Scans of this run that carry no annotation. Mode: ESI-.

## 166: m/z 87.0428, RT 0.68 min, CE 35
85.9973 14
87.0064 1
87.0429 100

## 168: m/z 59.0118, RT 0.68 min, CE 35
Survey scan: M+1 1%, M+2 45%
57.9737 1
59.0118 100

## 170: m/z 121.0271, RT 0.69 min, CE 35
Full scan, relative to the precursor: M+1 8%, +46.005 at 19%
93.0323 100
94.0355 6
121.0271 43

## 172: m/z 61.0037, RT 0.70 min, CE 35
59.9832 1
60.9911 100

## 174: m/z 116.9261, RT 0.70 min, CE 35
59.0116 1
60.9911 23
72.9675 9
73.0273 3
99.9234 15
100.9235 1
116.9261 100

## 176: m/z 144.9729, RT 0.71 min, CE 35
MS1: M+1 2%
56.9938 100
60.9911 12
61.9863 45
86.8766 3
100.9237 4
100.9831 13
101.0586 6
101.9785 5
102.0536 14
128.0326 7

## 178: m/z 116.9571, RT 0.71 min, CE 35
60.9910 100
72.9675 35
73.0273 13
99.9235 81
100.9234 7

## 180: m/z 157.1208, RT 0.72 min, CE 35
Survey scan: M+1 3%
90.9689 1
97.0633 2
113.0582 2
116.9261 2
157.1209 100

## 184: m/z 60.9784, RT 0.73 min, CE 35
60.9911 100

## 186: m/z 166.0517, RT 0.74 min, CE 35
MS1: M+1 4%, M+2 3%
68.9936 100

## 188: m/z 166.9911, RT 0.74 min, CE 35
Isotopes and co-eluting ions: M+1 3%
68.9936 100
69.9970 1
166.9911 7

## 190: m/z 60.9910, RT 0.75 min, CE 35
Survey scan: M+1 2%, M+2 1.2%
60.9911 100

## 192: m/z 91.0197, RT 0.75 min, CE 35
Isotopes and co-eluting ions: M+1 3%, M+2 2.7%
59.9652 5
74.9886 100
75.9600 6
75.9882 4
91.0198 32

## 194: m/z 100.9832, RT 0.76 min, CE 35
56.9548 1
56.9938 100
60.9911 32
61.9862 6

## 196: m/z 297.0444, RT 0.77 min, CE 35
74.9883 5
149.0071 100
150.0070 5
223.0262 4
264.9820 58
265.9825 8
281.0134 29
282.0146 6
282.9924 8
297.0445 92

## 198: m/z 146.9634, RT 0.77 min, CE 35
61.9863 100
68.9936 1
146.9642 1

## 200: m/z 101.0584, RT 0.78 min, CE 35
56.9938 100
60.9911 38
61.9863 7
101.0585 91

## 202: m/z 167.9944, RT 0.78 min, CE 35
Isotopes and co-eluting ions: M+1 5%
68.9936 100
69.9969 3

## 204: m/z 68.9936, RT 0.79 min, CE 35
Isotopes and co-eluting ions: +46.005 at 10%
63.9725 1
68.9936 100

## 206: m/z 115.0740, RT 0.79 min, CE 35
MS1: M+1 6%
59.0116 1
71.0117 19
71.0481 1
83.0115 25
84.0147 1
97.9292 1
115.0741 100

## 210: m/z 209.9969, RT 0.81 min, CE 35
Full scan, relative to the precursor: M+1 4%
53.9758 13
64.0429 13
68.9935 100
121.0271 23
166.0520 71
166.9908 19

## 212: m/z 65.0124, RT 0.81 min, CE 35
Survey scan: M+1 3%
63.9904 2
64.0046 1
65.0124 100

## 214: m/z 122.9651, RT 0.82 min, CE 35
52.0174 15
56.9938 100
59.9833 25
80.0119 11
94.0356 9
95.0116 5
114.9624 5
122.9651 6

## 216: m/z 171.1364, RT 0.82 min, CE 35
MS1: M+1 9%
65.9939 1
96.9576 1
127.0738 5
171.1365 100

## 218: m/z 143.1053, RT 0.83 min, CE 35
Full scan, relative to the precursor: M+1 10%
59.0118 1
68.9960 1
78.9984 1
83.0113 1
96.1141 1
97.0748 1
99.0428 3
99.9235 10
100.9236 1
143.1053 100

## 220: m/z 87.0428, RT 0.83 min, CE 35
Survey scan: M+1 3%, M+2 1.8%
85.9973 13
87.0067 1
87.0429 100

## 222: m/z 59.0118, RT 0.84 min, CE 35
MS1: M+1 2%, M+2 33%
57.9736 1
59.0118 100

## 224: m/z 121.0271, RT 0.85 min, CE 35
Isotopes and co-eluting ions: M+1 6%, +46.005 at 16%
93.0323 100
94.0356 3
121.0272 37

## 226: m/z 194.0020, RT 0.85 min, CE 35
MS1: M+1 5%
68.9935 26
82.9635 10
116.9260 20
130.9901 100
132.9882 48
141.9070 12
152.9946 18
166.9910 15
176.8929 53

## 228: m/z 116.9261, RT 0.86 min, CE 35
60.9910 7
72.9675 3
99.9234 15
100.9235 1
116.9261 100

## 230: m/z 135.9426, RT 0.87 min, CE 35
78.9566 3
80.9626 1
93.0323 6
107.0475 1
109.9397 100
135.9427 62

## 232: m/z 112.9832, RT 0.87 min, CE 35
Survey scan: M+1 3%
57.0326 2
68.9936 100
71.0480 2
84.0195 1
112.9832 6

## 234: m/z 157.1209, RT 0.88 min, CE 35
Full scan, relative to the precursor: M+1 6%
90.9686 1
97.0633 2
113.0583 2
116.9262 3
157.1209 100

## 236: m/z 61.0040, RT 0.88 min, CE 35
60.9911 100

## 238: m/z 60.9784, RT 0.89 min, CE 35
60.9911 100

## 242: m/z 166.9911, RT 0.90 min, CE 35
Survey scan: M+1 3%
68.9936 100
166.9911 7

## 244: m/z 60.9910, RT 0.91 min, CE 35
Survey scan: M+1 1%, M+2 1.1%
60.9911 100

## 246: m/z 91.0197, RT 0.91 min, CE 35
59.9652 5
74.9886 100
75.9600 5
75.9881 3
91.0198 32

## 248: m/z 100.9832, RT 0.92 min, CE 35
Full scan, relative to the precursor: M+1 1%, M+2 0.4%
56.9938 100
60.9911 38
61.9863 8

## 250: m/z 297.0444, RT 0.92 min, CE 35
74.9885 4
149.0071 100
150.0067 8
223.0260 7
264.9821 57
265.9826 9
281.0134 31
282.0138 5
282.9923 8
297.0444 98

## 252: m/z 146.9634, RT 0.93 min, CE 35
61.9863 100
68.9937 2
146.9641 2

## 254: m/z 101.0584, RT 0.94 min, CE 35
56.9938 86
60.9911 33
61.9862 9
101.0585 100

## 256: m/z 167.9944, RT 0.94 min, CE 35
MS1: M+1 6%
68.9936 100
69.9969 3

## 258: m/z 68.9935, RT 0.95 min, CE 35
50.0016 1
68.9936 100

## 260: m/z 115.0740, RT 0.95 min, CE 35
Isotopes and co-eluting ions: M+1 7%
59.0118 1
71.0116 16
83.0116 24
93.9421 1
95.9467 1
97.9288 2
115.0741 100

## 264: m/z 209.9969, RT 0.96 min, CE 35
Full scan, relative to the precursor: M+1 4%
50.8998 15
51.9829 14
63.0232 15
68.9936 100
82.9110 16
104.9934 24
121.0266 21
166.0520 42
166.9910 81

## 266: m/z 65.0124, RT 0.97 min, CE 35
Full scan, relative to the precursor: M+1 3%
63.9905 2
64.0047 1
65.0124 100

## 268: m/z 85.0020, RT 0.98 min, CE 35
51.6694 1
57.9914 3
74.6468 1
85.0021 100

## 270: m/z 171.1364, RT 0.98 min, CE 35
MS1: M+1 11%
96.9576 1
127.0739 5
171.1365 100

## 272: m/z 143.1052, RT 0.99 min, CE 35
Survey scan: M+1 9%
78.9974 1
83.0120 1
99.0429 5
99.9235 7
100.9237 2
116.9408 1
143.1053 100

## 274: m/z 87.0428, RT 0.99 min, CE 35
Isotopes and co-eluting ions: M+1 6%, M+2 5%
56.8990 1
56.9837 1
78.0798 1
87.0429 100

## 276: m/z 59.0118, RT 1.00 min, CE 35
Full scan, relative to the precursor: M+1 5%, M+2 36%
57.9736 1
59.0118 100

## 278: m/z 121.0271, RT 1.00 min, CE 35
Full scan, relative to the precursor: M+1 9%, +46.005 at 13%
93.0323 100
94.0356 5
121.0271 39

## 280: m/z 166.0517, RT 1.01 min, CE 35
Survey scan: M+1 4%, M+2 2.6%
68.9936 100

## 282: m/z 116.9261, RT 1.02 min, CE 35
60.9911 6
72.9676 2
73.0273 1
99.9234 14
100.9235 1
116.9261 100

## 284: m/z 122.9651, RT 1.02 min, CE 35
52.0173 21
56.9938 100
59.9833 23
71.0092 1
80.0121 13
93.0322 1
94.0357 12
95.0115 7
114.9624 4
122.9651 6

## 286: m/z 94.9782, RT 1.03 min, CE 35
68.9960 1
76.9678 59
77.9672 1
94.9783 100

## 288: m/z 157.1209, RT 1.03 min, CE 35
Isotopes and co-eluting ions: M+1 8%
90.9689 1
97.0634 1
113.0583 2
116.9261 3
157.1209 100

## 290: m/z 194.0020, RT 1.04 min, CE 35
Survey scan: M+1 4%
68.9935 35
116.9263 13
130.9901 100
132.9881 45
152.9949 12
166.9910 19
176.8921 62

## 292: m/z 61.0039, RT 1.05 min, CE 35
59.9833 1
60.9911 100

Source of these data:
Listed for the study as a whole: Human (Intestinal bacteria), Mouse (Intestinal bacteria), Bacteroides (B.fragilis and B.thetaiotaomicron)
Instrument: Thermo Q-Exactive HF
Run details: method: HILIC-HRMS; treatment: 13C-labelled inulin tracer; material: microbial cells; time: 24 h
Title: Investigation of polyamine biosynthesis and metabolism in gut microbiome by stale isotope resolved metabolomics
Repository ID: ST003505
